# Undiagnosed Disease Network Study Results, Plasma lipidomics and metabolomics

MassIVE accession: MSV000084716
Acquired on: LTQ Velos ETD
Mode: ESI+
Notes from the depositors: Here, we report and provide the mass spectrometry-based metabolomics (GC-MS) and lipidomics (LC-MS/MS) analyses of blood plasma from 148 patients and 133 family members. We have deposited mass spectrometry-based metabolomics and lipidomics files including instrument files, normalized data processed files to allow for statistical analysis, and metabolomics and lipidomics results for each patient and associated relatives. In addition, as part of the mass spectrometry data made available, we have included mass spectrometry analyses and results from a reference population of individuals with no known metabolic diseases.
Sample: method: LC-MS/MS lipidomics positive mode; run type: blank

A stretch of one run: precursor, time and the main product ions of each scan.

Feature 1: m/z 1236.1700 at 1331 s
(1201.157,100.0)|(1187.157,91.5)|(1203.367,26.8)|(1099.145,26.1)|(1219.182,18.2)|(1113.217,17.5)|(1202.448,9.6)|(1129.139,3.9)|(1025.094,3.8)|(1199.629,3.5)|(1218.097,3.0)|(1099.867,1.5)|(1220.021,1.4)|(965.168,1.2)|(1011.155,1.2)|(1148.219,1.1)|(1189.427,1.1)

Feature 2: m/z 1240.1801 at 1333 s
(1191.196,100.0)|(1205.261,74.5)|(1207.323,29.1)|(1103.206,20.4)|(1223.219,19.1)|(1117.227,14.0)|(1190.366,11.3)|(1206.587,8.8)|(1204.356,8.4)|(1222.343,5.9)|(1102.237,4.8)|(1115.095,3.2)|(1116.184,3.1)|(1029.072,2.9)|(1027.159,2.1)|(1101.114,2.1)|(1132.699,2.0)|(1209.718,1.8)|(1208.631,1.4)|(1133.317,1.4)|(1150.299,1.3)|(1192.193,1.2)

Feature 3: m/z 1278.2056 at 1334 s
(1261.217,100.0)|(1103.214,90.3)|(1191.239,89.5)|(647.176,80.5)|(1216.467,62.0)|(1250.876,58.3)|(1249.361,56.9)|(1172.348,50.6)|(1244.135,50.3)|(1090.949,40.9)|(1070.879,37.1)|(1121.212,36.5)|(755.468,35.4)|(932.687,35.3)|(1033.778,32.6)|(1145.365,31.7)|(1115.203,30.7)|(1133.207,30.3)|(1077.792,29.7)|(1128.632,29.7)|(439.420,29.6)|(1234.324,27.5)

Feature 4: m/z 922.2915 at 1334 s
(355.071,100.0)|(285.010,42.1)|(341.019,39.0)|(281.051,39.0)|(359.029,29.5)|(299.062,27.6)|(266.999,18.5)|(149.045,15.4)|(429.090,10.4)|(223.065,9.6)|(225.044,9.5)|(415.036,6.8)|(221.085,5.7)|(907.854,3.3)|(906.852,3.1)|(371.101,3.1)|(324.993,2.9)|(239.095,2.6)|(147.066,2.6)|(701.039,2.1)|(897.618,2.1)|(553.731,2.0)

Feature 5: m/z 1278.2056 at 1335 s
(1259.937,100.0)|(1189.564,97.5)|(1116.295,68.1)|(1249.486,65.3)|(1128.151,59.5)|(886.854,47.2)|(355.139,41.8)|(1240.669,41.2)|(493.518,38.7)|(803.754,38.6)|(1188.440,37.3)|(409.276,37.1)|(587.893,34.1)|(368.942,32.7)|(970.440,31.4)|(1178.195,30.6)|(989.694,29.8)|(1009.967,29.7)|(1190.309,29.4)|(1234.791,28.8)|(593.201,27.3)|(278.152,24.5)

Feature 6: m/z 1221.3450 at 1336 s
(1187.200,100.0)|(355.091,18.6)|(356.156,15.9)|(1185.748,10.6)|(1133.973,9.8)|(429.265,9.6)|(431.288,9.6)|(503.084,9.5)|(1024.665,8.4)|(430.154,7.0)|(1133.124,6.8)|(357.168,6.8)|(826.047,6.7)|(1204.255,5.9)|(371.124,5.9)|(1182.250,5.8)|(504.864,5.7)|(1069.296,5.7)|(671.220,5.7)|(1203.324,5.6)|(873.340,5.5)|(1171.308,5.2)

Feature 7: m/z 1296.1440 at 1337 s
(1262.218,100.0)|(1261.481,24.9)|(1248.076,24.5)|(1264.143,23.8)|(1174.200,12.5)|(1280.109,11.2)|(1263.426,3.9)|(1279.149,3.1)|(1160.225,1.9)|(1173.291,1.5)|(1190.230,1.1)

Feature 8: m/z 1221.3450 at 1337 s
(1186.565,100.0)|(1185.768,64.1)|(1133.049,59.4)|(355.154,43.6)|(429.188,39.4)|(1184.826,36.5)|(1204.194,28.2)|(1170.389,27.5)|(371.200,27.5)|(1203.114,26.5)|(1161.207,21.9)|(503.225,20.2)|(281.091,16.2)|(356.093,15.4)|(430.106,15.0)|(577.342,11.7)|(1132.130,10.8)|(674.368,10.3)|(725.285,10.2)|(1158.730,9.7)|(504.208,9.2)|(890.543,8.6)

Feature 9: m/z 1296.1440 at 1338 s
(1261.317,100.0)|(1260.680,29.5)|(1247.254,26.9)|(1263.367,21.8)|(1173.226,15.0)|(1279.157,13.8)|(1262.708,7.3)|(1296.161,6.9)|(1278.266,2.8)|(1208.135,2.1)|(1159.219,1.8)|(1236.162,1.5)|(1264.564,1.4)|(1189.282,1.3)|(1211.755,1.2)|(1259.397,1.2)|(693.890,1.0)

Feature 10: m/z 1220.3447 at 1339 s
(1185.439,100.0)|(355.190,56.7)|(1184.748,36.3)|(429.141,34.9)|(503.233,31.7)|(1183.036,16.3)|(445.027,15.0)|(1132.113,14.5)|(371.282,12.3)|(341.221,10.6)|(1202.110,10.0)|(620.458,9.8)|(1050.723,9.5)|(757.674,9.1)|(577.048,8.8)|(519.415,8.7)|(281.159,8.4)|(1202.964,7.9)|(815.377,7.4)|(645.777,7.3)|(954.778,6.7)|(725.469,6.6)

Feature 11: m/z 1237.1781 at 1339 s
(1189.057,100.0)|(1203.011,64.2)|(1221.058,45.5)|(1115.107,27.4)|(1101.087,24.3)|(1205.112,21.2)|(1131.171,18.4)|(1130.515,7.3)|(1204.130,5.5)|(1220.002,4.9)|(1221.834,4.5)|(1129.470,2.4)|(1027.061,2.2)|(1132.553,2.1)|(1189.780,1.8)|(1187.628,1.7)|(1100.101,1.6)|(1206.863,1.4)|(1113.260,1.2)|(1099.383,1.1)|(1128.515,1.0)|(1149.104,1.0)

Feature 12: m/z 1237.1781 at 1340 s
(1188.190,100.0)|(1202.286,51.3)|(1220.233,39.3)|(1114.307,27.2)|(1130.265,22.3)|(1100.221,22.0)|(1204.253,19.1)|(1201.643,19.0)|(1219.299,12.0)|(1203.270,6.9)|(1187.055,6.6)|(1129.576,6.5)|(1026.240,6.0)|(1113.271,4.9)|(1099.289,3.6)|(1221.300,1.6)|(1222.539,1.6)|(1131.988,1.4)|(1012.095,1.3)|(1130.960,1.0)

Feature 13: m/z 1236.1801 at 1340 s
(1187.046,100.0)|(1201.040,64.1)|(1219.171,38.9)|(1129.081,36.8)|(1113.087,31.4)|(1099.054,29.0)|(1203.056,21.7)|(1218.532,12.6)|(1025.058,5.4)|(1201.881,3.5)|(1219.834,3.1)|(1127.733,1.5)|(965.260,1.2)|(1011.068,1.1)|(1220.737,1.1)|(1217.580,1.1)|(1203.945,1.0)

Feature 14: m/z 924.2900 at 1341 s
(355.070,100.0)|(356.072,47.6)|(357.069,47.3)|(341.018,38.8)|(285.009,37.7)|(281.052,35.6)|(359.029,27.5)|(299.062,24.9)|(149.045,20.4)|(343.015,19.2)|(342.019,15.0)|(223.063,13.8)|(282.052,13.2)|(360.030,13.2)|(266.998,13.1)|(283.049,12.9)|(225.044,10.6)|(431.086,9.3)|(361.026,8.9)|(268.998,7.5)|(301.059,6.6)|(94.862,6.5)

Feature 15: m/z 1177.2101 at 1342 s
(1129.193,100.0)|(1161.268,68.4)|(1142.984,35.1)|(1071.206,25.5)|(1145.276,21.8)|(1160.558,19.9)|(1041.191,12.4)|(1128.480,12.1)|(1090.104,9.6)|(1055.035,9.5)|(952.966,8.0)|(1040.325,7.3)|(1159.757,6.1)|(1054.069,5.8)|(880.902,5.0)|(1144.149,4.5)|(907.361,4.4)|(614.356,3.8)|(1088.387,3.8)|(879.091,3.5)|(832.870,3.4)|(341.053,3.4)

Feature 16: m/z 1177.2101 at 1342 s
(1128.200,100.0)|(1160.109,90.2)|(1144.274,38.8)|(1142.241,30.3)|(1040.135,23.3)|(1054.154,20.4)|(1070.170,19.0)|(1089.073,11.6)|(1158.831,9.4)|(1039.166,7.7)|(1143.565,6.3)|(965.575,6.0)|(1130.134,4.8)|(744.340,4.2)|(1160.997,3.4)|(819.404,3.2)|(1046.896,3.2)|(967.801,3.1)|(881.141,3.0)|(908.798,2.7)|(939.174,2.7)|(1041.305,2.7)

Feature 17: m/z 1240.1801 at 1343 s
(1191.326,100.0)|(1223.129,61.7)|(1133.238,59.1)|(1205.266,41.9)|(1117.230,31.1)|(1103.181,24.8)|(1132.514,24.7)|(1190.508,24.1)|(1207.141,23.4)|(1204.587,14.1)|(1102.063,9.5)|(1131.098,8.1)|(1222.121,7.2)|(1116.141,7.0)|(1224.319,4.9)|(1206.525,4.3)|(1207.791,3.9)|(1115.348,2.9)|(1029.206,2.9)|(1015.104,1.9)|(597.307,1.8)|(967.225,1.8)

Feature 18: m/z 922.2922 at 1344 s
(355.071,100.0)|(356.071,63.6)|(285.010,42.4)|(341.018,38.9)|(359.029,32.3)|(281.052,32.0)|(237.079,29.6)|(342.018,22.5)|(299.063,20.8)|(360.028,19.6)|(149.045,17.1)|(286.009,14.6)|(267.001,14.0)|(223.064,12.7)|(282.052,12.0)|(429.092,11.8)|(225.043,11.2)|(238.078,10.6)|(300.065,9.7)|(430.093,8.0)|(907.858,7.4)|(221.083,5.1)

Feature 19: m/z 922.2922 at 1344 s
(355.071,100.0)|(341.018,41.7)|(285.010,35.1)|(359.029,30.5)|(237.080,28.5)|(281.052,28.2)|(299.062,23.7)|(266.999,20.3)|(149.045,12.4)|(223.064,11.4)|(429.089,10.4)|(225.043,10.4)|(415.039,4.7)|(207.032,4.5)|(221.084,3.6)|(147.066,3.2)|(371.099,2.9)|(167.056,2.2)|(339.041,2.1)|(603.712,1.6)|(738.067,1.4)|(416.898,1.4)

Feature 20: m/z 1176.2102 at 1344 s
(1127.027,100.0)|(1159.247,44.8)|(1143.040,38.8)|(1039.044,24.7)|(1053.263,17.4)|(1069.179,16.2)|(1158.549,13.4)|(965.120,8.2)|(1141.318,6.1)|(1127.652,5.9)|(1088.098,4.7)|(1052.561,4.0)|(1157.904,3.2)|(951.204,2.8)|(1140.569,2.6)|(1160.293,1.8)|(1086.353,1.5)|(1101.928,1.4)|(981.505,1.2)|(1161.442,1.1)|(1091.484,1.0)

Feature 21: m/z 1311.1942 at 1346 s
(1189.226,100.0)|(1277.374,89.4)|(1205.305,76.1)|(1294.453,51.5)|(1295.367,47.0)|(1188.086,43.4)|(1204.532,24.9)|(912.031,15.7)|(1276.485,14.6)|(1227.573,13.2)|(832.872,13.0)|(485.332,12.0)|(907.314,11.8)|(1263.414,11.7)|(1196.182,11.4)|(868.896,11.0)|(1253.241,10.1)|(1249.439,9.3)|(1203.375,9.2)|(966.128,8.9)|(1175.274,8.8)|(1252.316,8.0)

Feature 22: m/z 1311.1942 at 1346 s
(1188.235,100.0)|(1275.601,85.5)|(832.627,53.1)|(1223.182,51.0)|(1204.233,43.3)|(1253.287,41.9)|(1221.715,34.3)|(1203.456,30.8)|(1294.208,28.4)|(920.573,27.1)|(1169.501,25.4)|(1297.709,25.3)|(905.673,24.4)|(1114.329,24.4)|(1261.753,24.1)|(490.183,21.7)|(1251.557,19.6)|(1222.348,19.3)|(544.834,19.2)|(1068.474,18.5)|(966.325,17.4)|(938.459,17.4)

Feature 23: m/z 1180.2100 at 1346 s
(1131.070,100.0)|(1163.026,60.7)|(1043.149,28.4)|(1147.225,19.2)|(1072.983,16.5)|(1057.274,10.7)|(1146.391,10.1)|(969.092,8.3)|(1041.324,8.1)|(1056.209,7.4)|(1145.245,6.2)|(746.168,5.3)|(1042.193,4.7)|(1070.014,2.9)|(565.193,2.7)|(1060.601,2.5)|(1070.938,2.1)|(911.414,2.1)|(683.025,2.0)|(1131.874,1.9)|(1086.669,1.8)|(984.673,1.6)

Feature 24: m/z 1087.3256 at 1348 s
(1039.466,100.0)|(1038.767,58.7)|(355.128,45.5)|(503.083,30.3)|(1053.381,28.4)|(429.220,19.9)|(356.152,18.7)|(431.206,18.5)|(504.239,17.3)|(430.131,16.3)|(357.119,16.1)|(1037.699,15.6)|(505.185,14.8)|(281.078,13.0)|(341.208,11.4)|(1072.370,10.1)|(579.321,9.7)|(371.231,8.0)|(343.200,7.8)|(801.224,7.6)|(1023.578,6.9)|(372.168,6.8)

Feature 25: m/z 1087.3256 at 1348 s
(1038.416,100.0)|(355.104,33.2)|(429.160,21.8)|(1037.189,21.0)|(430.147,19.9)|(503.152,18.9)|(356.090,18.7)|(504.211,18.2)|(1052.561,17.3)|(446.189,9.1)|(577.347,8.3)|(281.110,7.5)|(341.085,7.3)|(578.231,7.2)|(371.222,6.0)|(267.028,5.0)|(445.233,4.9)|(372.328,4.5)|(1051.627,4.3)|(1071.431,4.3)|(1050.740,4.2)|(998.982,3.5)

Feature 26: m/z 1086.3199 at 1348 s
(1037.366,100.0)|(355.102,66.0)|(429.123,47.9)|(1036.613,40.1)|(503.163,39.8)|(577.085,24.8)|(1051.505,21.4)|(1070.195,13.6)|(281.134,13.2)|(371.107,11.2)|(1035.580,9.4)|(445.270,8.8)|(341.039,8.6)|(799.192,6.6)|(267.087,5.6)|(1050.512,5.4)|(325.124,5.1)|(1020.566,3.8)|(982.411,3.4)|(1069.215,3.4)|(519.280,3.3)|(1021.476,3.3)

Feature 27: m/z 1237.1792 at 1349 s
(1189.191,100.0)|(1221.105,68.8)|(1205.078,41.3)|(1203.200,39.7)|(1101.179,33.3)|(1115.139,32.4)|(1188.518,23.7)|(1131.281,17.2)|(1027.103,10.7)|(1100.167,8.8)|(1117.249,5.9)|(1219.492,3.1)|(1129.236,2.7)|(1130.171,2.5)|(1205.962,2.5)|(1221.813,2.4)|(878.976,2.2)|(1114.170,2.1)|(1201.551,1.9)|(1098.992,1.7)|(1013.262,1.5)|(1189.919,1.5)

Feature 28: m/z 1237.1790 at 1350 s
(1188.068,100.0)|(1220.199,67.3)|(1114.120,34.8)|(1202.090,32.4)|(1100.096,29.0)|(1204.177,22.3)|(1219.548,14.2)|(1130.002,13.5)|(1026.098,5.4)|(1099.452,4.0)|(1116.021,3.2)|(1203.545,2.8)|(1100.885,2.3)|(1221.171,1.8)|(1205.946,1.7)|(1149.102,1.6)|(952.071,1.6)|(1098.584,1.6)|(1229.501,1.6)|(1189.126,1.4)|(1132.106,1.3)

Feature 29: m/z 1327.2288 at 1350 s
(1277.225,100.0)|(1293.299,55.3)|(1189.244,50.9)|(1221.223,36.5)|(1220.548,33.7)|(1203.455,21.2)|(1292.592,17.4)|(1205.227,15.5)|(1131.182,13.2)|(1202.782,12.5)|(1311.384,11.6)|(1275.713,9.7)|(1013.261,8.8)|(1115.248,8.7)|(1086.901,8.6)|(1175.339,7.9)|(1100.217,7.8)|(1098.841,7.0)|(1263.438,6.8)|(1310.496,5.8)|(1023.932,5.1)|(1294.885,4.3)

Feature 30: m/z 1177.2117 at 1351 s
(1143.156,100.0)|(1129.083,56.2)|(1161.288,35.2)|(1041.238,25.4)|(1145.056,18.3)|(1160.441,17.0)|(1055.314,11.4)|(967.039,6.3)|(1141.981,5.8)|(1129.897,5.2)|(819.068,3.7)|(1054.595,3.4)|(953.165,3.1)|(1071.238,2.8)|(1039.946,2.3)|(1088.869,1.4)|(833.201,1.3)|(1038.885,1.3)|(906.230,1.3)|(1117.906,1.3)|(1090.121,1.3)|(952.158,1.2)

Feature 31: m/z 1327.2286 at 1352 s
(1292.159,100.0)|(1188.125,89.6)|(1276.290,81.5)|(1220.034,55.1)|(1275.676,38.9)|(1114.067,35.9)|(1204.042,28.9)|(1202.167,16.5)|(1262.255,14.9)|(1173.993,14.3)|(1202.783,13.2)|(1187.273,11.5)|(1100.087,10.7)|(1310.228,10.7)|(1294.137,9.5)|(1201.476,6.2)|(1026.205,6.2)|(1130.025,5.0)|(1099.109,4.8)|(1069.432,4.5)|(1283.800,3.9)|(1054.193,3.4)

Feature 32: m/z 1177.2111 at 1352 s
(1142.348,100.0)|(1160.108,49.1)|(1128.324,36.0)|(1040.187,29.2)|(1141.734,28.0)|(1144.320,19.5)|(1054.315,9.6)|(966.085,8.9)|(1127.628,6.9)|(1039.297,6.2)|(1089.186,3.7)|(1140.686,3.7)|(1160.895,3.6)|(1143.354,3.6)|(952.227,1.9)|(1052.904,1.8)|(1055.824,1.8)|(892.209,1.7)|(1087.229,1.6)|(1013.909,1.2)|(684.146,1.2)|(761.555,1.1)

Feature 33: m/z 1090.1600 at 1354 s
(1073.155,100.0)|(1057.115,52.1)|(1071.854,4.8)|(969.164,4.5)|(1074.229,3.3)|(1041.360,1.9)|(1055.249,1.7)|(1057.869,1.6)

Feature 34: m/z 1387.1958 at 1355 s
(1337.080,100.0)|(1249.089,39.6)|(1353.386,30.1)|(1281.033,24.9)|(1265.180,23.3)|(1352.746,18.2)|(1191.121,13.7)|(1264.526,10.3)|(1263.303,8.5)|(1248.085,7.9)|(1351.607,6.6)|(1175.165,6.5)|(1280.055,5.2)|(1335.607,4.0)|(1354.768,4.0)|(1323.119,4.0)|(1190.253,3.9)|(1337.872,3.7)|(1371.302,2.8)|(1235.198,2.6)|(1161.438,2.6)|(1281.805,2.3)

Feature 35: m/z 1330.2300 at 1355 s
(1279.397,100.0)|(1295.360,76.9)|(1191.269,59.1)|(1223.272,47.8)|(1177.342,44.5)|(1207.194,37.7)|(1278.675,29.8)|(1206.395,29.3)|(1205.269,28.1)|(1294.555,27.5)|(1222.440,25.3)|(1265.084,17.7)|(1293.741,17.2)|(1313.148,14.5)|(1045.032,14.1)|(1224.606,12.8)|(908.120,11.3)|(1042.211,9.8)|(1102.679,9.2)|(1117.238,9.1)|(923.979,9.0)|(952.118,8.4)

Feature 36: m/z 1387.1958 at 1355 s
(1336.308,100.0)|(1352.172,68.7)|(1248.310,57.8)|(1335.615,32.4)|(1190.394,26.2)|(1280.237,19.6)|(1264.356,19.1)|(1247.242,13.3)|(1262.399,8.4)|(1351.007,7.8)|(1337.412,6.8)|(1160.380,5.9)|(1263.402,5.6)|(1279.169,4.7)|(1281.410,4.6)|(1369.231,3.7)|(1174.311,3.5)|(1261.566,3.4)|(1322.386,2.5)|(1234.345,2.5)|(1338.291,2.2)|(1298.511,2.2)

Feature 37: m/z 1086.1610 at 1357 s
(1069.137,100.0)|(1053.087,69.2)|(1068.412,18.1)|(965.069,7.5)|(1069.920,4.9)|(1053.882,2.2)|(1051.492,1.5)

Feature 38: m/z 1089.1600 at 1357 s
(1072.046,100.0)|(1056.156,41.9)|(1055.499,12.6)|(968.158,4.3)|(1070.650,2.0)|(1073.133,1.5)|(967.074,1.4)

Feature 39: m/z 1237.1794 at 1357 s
(1222.086,100.0)|(1190.164,87.1)|(1204.231,56.4)|(1206.130,53.6)|(1116.157,28.2)|(1102.162,25.1)|(1205.481,14.8)|(1189.115,12.7)|(1028.120,6.2)|(1131.642,5.6)|(1115.289,4.8)|(1220.820,4.1)|(1101.183,3.8)|(1027.147,3.4)|(1100.077,3.3)|(1222.981,3.0)|(1149.312,2.7)|(1211.412,2.5)|(1029.466,2.5)|(1132.334,2.5)|(953.111,2.4)|(1223.589,2.3)

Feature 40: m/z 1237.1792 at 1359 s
(1189.342,100.0)|(1221.226,91.4)|(1205.304,72.8)|(1101.269,72.1)|(1203.238,40.2)|(1115.164,26.5)|(1188.648,16.6)|(1201.836,11.9)|(521.291,11.0)|(1204.233,10.4)|(1130.936,7.6)|(701.524,7.4)|(811.756,7.4)|(1057.456,7.4)|(1221.872,7.2)|(967.405,6.3)|(891.280,5.9)|(1187.134,5.4)|(1026.329,5.2)|(907.943,4.8)|(799.077,4.8)|(1149.038,4.3)

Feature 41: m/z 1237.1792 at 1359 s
(1204.265,100.0)|(1220.251,86.2)|(1188.228,36.2)|(1237.168,25.0)|(1100.291,21.4)|(1187.354,14.9)|(1202.289,11.1)|(1116.292,8.9)|(1186.325,8.2)|(1130.322,6.9)|(1049.813,6.9)|(1204.888,6.2)|(771.939,5.9)|(1113.433,5.9)|(1148.334,5.8)|(1026.505,5.1)|(569.942,5.0)|(1221.140,4.8)|(987.123,4.7)|(1189.678,4.2)|(1221.913,3.9)|(1093.766,3.9)

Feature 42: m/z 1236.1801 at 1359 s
(1187.288,100.0)|(1203.223,96.8)|(1201.078,45.3)|(1219.165,38.3)|(1200.265,27.9)|(1113.171,23.9)|(1128.930,23.3)|(1098.815,21.4)|(1186.684,19.2)|(1218.368,18.3)|(1201.973,17.0)|(1132.158,9.0)|(1117.359,8.2)|(1074.014,8.2)|(1151.361,8.0)|(472.470,7.3)|(1099.556,6.6)|(933.011,6.6)|(1018.770,6.5)|(1176.301,6.5)|(1208.020,6.4)|(881.911,5.3)

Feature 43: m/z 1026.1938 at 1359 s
(728.924,100.0)|(149.045,70.3)|(221.085,43.5)|(594.938,43.3)|(534.971,37.2)|(460.952,29.9)|(654.904,28.1)|(400.986,25.0)|(742.976,22.8)|(668.957,19.2)|(147.066,19.0)|(225.043,17.0)|(281.051,16.6)|(608.989,16.0)|(239.095,14.8)|(849.858,13.4)|(341.019,12.1)|(299.062,11.0)|(359.029,10.0)|(344.977,9.5)|(475.005,9.3)|(418.997,8.1)

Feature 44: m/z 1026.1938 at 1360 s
(993.171,100.0)|(1009.146,25.6)|(905.167,13.9)|(993.843,3.0)|(919.191,1.2)|(831.192,1.2)|(938.231,1.1)

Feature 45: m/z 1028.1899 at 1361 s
(995.286,100.0)|(1011.219,35.3)|(994.683,32.9)|(907.196,16.3)|(1010.289,6.2)|(906.271,3.1)|(995.986,2.6)|(1011.897,2.1)|(921.231,1.3)|(905.241,1.1)

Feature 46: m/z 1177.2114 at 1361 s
(1143.086,100.0)|(1161.044,54.4)|(1129.115,47.5)|(1041.064,19.8)|(1145.147,15.4)|(1055.267,8.1)|(1040.233,7.8)|(1128.466,6.4)|(952.948,5.3)|(1160.192,5.2)|(967.088,4.0)|(1054.650,2.3)|(1144.092,1.9)|(1159.292,1.5)|(1071.167,1.4)|(1127.688,1.2)|(1041.835,1.1)

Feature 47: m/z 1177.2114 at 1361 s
(1142.310,100.0)|(1128.036,76.4)|(1160.004,59.2)|(1040.211,30.8)|(1141.494,25.6)|(1144.261,20.7)|(1054.146,12.0)|(1143.527,5.0)|(1039.239,4.1)|(952.046,4.0)|(966.184,3.4)|(1160.964,3.2)|(1158.283,3.1)|(1070.199,2.1)|(1128.761,1.8)|(980.194,1.7)|(965.066,1.6)|(610.057,1.5)|(878.115,1.5)|(818.031,1.5)|(1069.224,1.5)|(1058.058,1.5)

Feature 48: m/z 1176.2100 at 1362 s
(1141.185,100.0)|(1159.312,42.6)|(1127.367,40.4)|(1039.156,26.5)|(1143.189,15.4)|(1158.627,13.8)|(1126.727,13.8)|(1053.160,11.4)|(965.057,8.0)|(951.168,3.7)|(1142.104,3.6)|(1069.202,3.0)|(1157.378,2.8)|(1139.595,2.8)|(817.191,1.2)|(831.253,1.1)|(1088.083,1.0)

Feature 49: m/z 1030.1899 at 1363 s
(997.153,100.0)|(1013.169,29.5)|(909.149,12.3)|(995.860,4.0)|(908.247,3.9)|(1011.860,2.9)|(997.914,2.6)|(922.968,1.4)|(907.136,1.2)

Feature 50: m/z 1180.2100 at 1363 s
(1145.170,100.0)|(1163.314,45.7)|(1131.305,43.4)|(1043.196,24.3)|(1162.522,16.2)|(1147.319,13.6)|(1130.591,10.3)|(1057.210,7.7)|(969.263,6.1)|(1073.358,5.3)|(1042.013,3.9)|(1071.372,2.2)|(967.221,2.1)|(955.121,2.0)|(968.266,2.0)|(1072.563,1.9)|(1161.283,1.4)|(672.544,1.3)|(685.549,1.3)|(645.785,1.2)|(1164.568,1.1)|(1167.136,1.1)

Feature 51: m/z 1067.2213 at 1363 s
(980.400,100.0)|(979.132,40.7)|(981.498,37.0)|(1008.167,35.5)|(896.097,30.3)|(906.265,24.0)|(866.472,23.0)|(978.125,22.7)|(1050.716,19.9)|(503.486,19.9)|(1008.951,18.5)|(680.753,17.3)|(445.172,15.4)|(1032.368,15.3)|(693.465,15.2)|(1037.551,14.8)|(880.574,13.3)|(905.316,13.1)|(816.818,13.0)|(780.310,13.0)|(695.700,12.8)|(267.008,11.2)

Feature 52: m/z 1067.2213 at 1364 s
(979.004,100.0)|(1049.803,22.6)|(1007.443,17.5)|(905.003,14.3)|(1048.837,13.2)|(658.600,9.7)|(607.450,9.7)|(993.096,9.3)|(693.489,9.1)|(792.773,8.8)|(1031.031,8.7)|(387.150,8.7)|(881.210,8.7)|(853.596,8.7)|(706.229,8.6)|(481.546,8.5)|(432.911,8.5)|(936.720,8.3)|(769.478,8.1)|(865.505,8.1)|(637.491,7.8)|(794.939,7.7)

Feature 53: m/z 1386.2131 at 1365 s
(1280.237,100.0)|(1264.112,76.8)|(1336.166,59.5)|(1262.142,49.4)|(1352.265,45.5)|(1248.097,27.1)|(1263.442,25.6)|(1190.276,25.3)|(1322.113,20.7)|(1279.443,15.0)|(1160.117,9.1)|(1174.330,7.7)|(1278.093,7.3)|(1269.067,6.1)|(1370.258,5.4)|(1146.035,5.3)|(1264.954,5.2)|(1204.302,5.2)|(1351.587,4.9)|(1350.149,4.9)|(1197.510,4.2)|(543.035,4.2)

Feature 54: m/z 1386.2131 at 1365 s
(1263.216,100.0)|(1279.143,75.9)|(1247.174,34.8)|(1351.154,34.4)|(1278.211,34.0)|(1261.416,22.4)|(1335.095,16.3)|(1189.247,10.2)|(1173.114,8.6)|(1262.394,7.8)|(1175.136,7.5)|(1327.143,6.1)|(1149.555,5.6)|(1368.478,5.1)|(1047.615,4.2)|(1233.186,3.9)|(995.334,3.5)|(1263.892,3.5)|(1234.225,3.4)|(1191.559,3.2)|(1280.812,3.0)|(1159.079,2.9)

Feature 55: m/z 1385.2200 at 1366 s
(1278.270,100.0)|(1262.007,73.1)|(1277.120,19.2)|(1350.268,9.8)|(1281.342,9.0)|(1335.961,7.2)|(1188.120,7.0)|(1270.469,6.6)|(1295.961,6.3)|(1326.204,6.2)|(1342.151,6.0)|(1174.308,5.5)|(1367.535,5.2)|(1187.416,4.7)|(1262.828,4.4)|(1375.728,4.3)|(1019.636,3.2)|(1084.699,3.2)|(1304.535,3.2)|(1201.265,3.1)|(1323.982,2.9)|(603.252,2.8)

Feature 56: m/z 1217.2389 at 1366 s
(1025.341,100.0)|(1185.273,99.8)|(1129.218,94.6)|(1199.978,82.9)|(1042.797,72.6)|(771.099,63.9)|(1195.131,59.1)|(871.601,55.4)|(1181.176,52.3)|(976.077,46.3)|(888.836,43.9)|(564.411,42.1)|(1113.160,41.7)|(1053.479,41.6)|(1130.860,40.5)|(1099.185,40.3)|(1051.381,36.1)|(802.541,36.0)|(613.298,34.9)|(1133.105,34.2)|(811.833,33.2)|(899.923,33.0)

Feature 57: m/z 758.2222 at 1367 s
(281.052,100.0)|(299.062,73.8)|(341.019,69.0)|(149.045,59.4)|(415.038,58.7)|(359.029,55.1)|(221.085,48.4)|(355.071,47.8)|(225.044,28.1)|(429.090,17.1)|(147.066,16.2)|(239.095,15.6)|(344.977,15.4)|(285.010,12.1)|(326.966,11.7)|(207.033,8.4)|(167.056,7.5)|(475.004,7.4)|(267.000,5.9)|(400.985,5.0)|(223.064,4.4)|(503.108,4.3)

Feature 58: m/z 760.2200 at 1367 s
(281.051,100.0)|(149.045,88.9)|(299.062,74.0)|(221.085,60.9)|(341.018,58.3)|(417.036,51.6)|(283.049,46.7)|(359.029,46.6)|(343.016,41.4)|(282.052,37.4)|(415.037,37.1)|(355.071,35.9)|(301.059,35.0)|(361.027,34.1)|(300.063,33.2)|(225.043,32.0)|(342.019,30.4)|(357.068,29.2)|(416.038,27.4)|(360.029,25.5)|(147.066,22.5)|(356.071,20.7)

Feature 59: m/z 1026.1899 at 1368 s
(993.202,100.0)|(1009.225,29.9)|(905.139,14.0)|(1008.106,3.0)|(991.903,2.8)|(919.325,2.1)|(831.239,1.1)

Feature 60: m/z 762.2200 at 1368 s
(149.045,100.0)|(283.049,82.4)|(301.059,65.3)|(281.052,64.2)|(343.016,58.9)|(361.027,51.1)|(299.062,49.5)|(282.052,49.2)|(417.035,47.8)|(221.085,46.9)|(357.069,39.0)|(225.044,35.9)|(300.063,32.6)|(223.081,31.5)|(418.036,30.1)|(341.019,28.3)|(151.042,27.6)|(147.066,25.3)|(342.019,24.5)|(344.016,24.0)|(360.029,23.6)|(227.040,23.1)

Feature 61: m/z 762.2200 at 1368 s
(505.159,100.0)|(507.156,85.2)|(283.082,84.1)|(506.155,76.8)|(281.071,61.3)|(431.130,58.0)|(282.064,49.6)|(504.226,32.7)|(432.140,29.5)|(433.122,28.9)|(430.146,24.4)|(284.075,24.4)|(357.098,17.8)|(343.051,15.6)|(503.173,15.3)|(301.113,14.6)|(285.063,13.6)|(299.024,13.2)|(429.129,13.2)|(745.296,11.6)|(300.107,9.6)|(358.126,8.5)

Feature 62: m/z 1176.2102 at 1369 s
(1142.177,100.0)|(1128.244,64.3)|(1040.179,38.7)|(1160.176,21.9)|(1070.069,17.1)|(1054.294,10.7)|(1144.374,8.8)|(952.077,6.1)|(966.276,5.5)|(1039.079,3.8)|(1053.558,2.5)|(1145.102,2.5)|(1088.579,2.2)|(965.340,2.2)|(817.295,1.9)|(1143.291,1.6)|(877.987,1.5)|(831.105,1.1)|(1040.992,1.0)|(1089.248,1.0)

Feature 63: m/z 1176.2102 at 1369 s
(1141.188,100.0)|(1127.252,53.7)|(1039.129,49.1)|(1159.312,18.9)|(965.279,14.2)|(1069.162,12.2)|(1143.425,11.4)|(1053.161,9.7)|(951.247,5.1)|(1142.806,4.9)|(1158.379,3.3)|(1141.982,3.2)|(1126.015,2.9)|(1055.049,2.0)|(1128.070,1.9)|(816.987,1.8)|(831.220,1.5)|(1067.828,1.4)|(905.278,1.3)|(1039.740,1.3)|(1038.110,1.1)
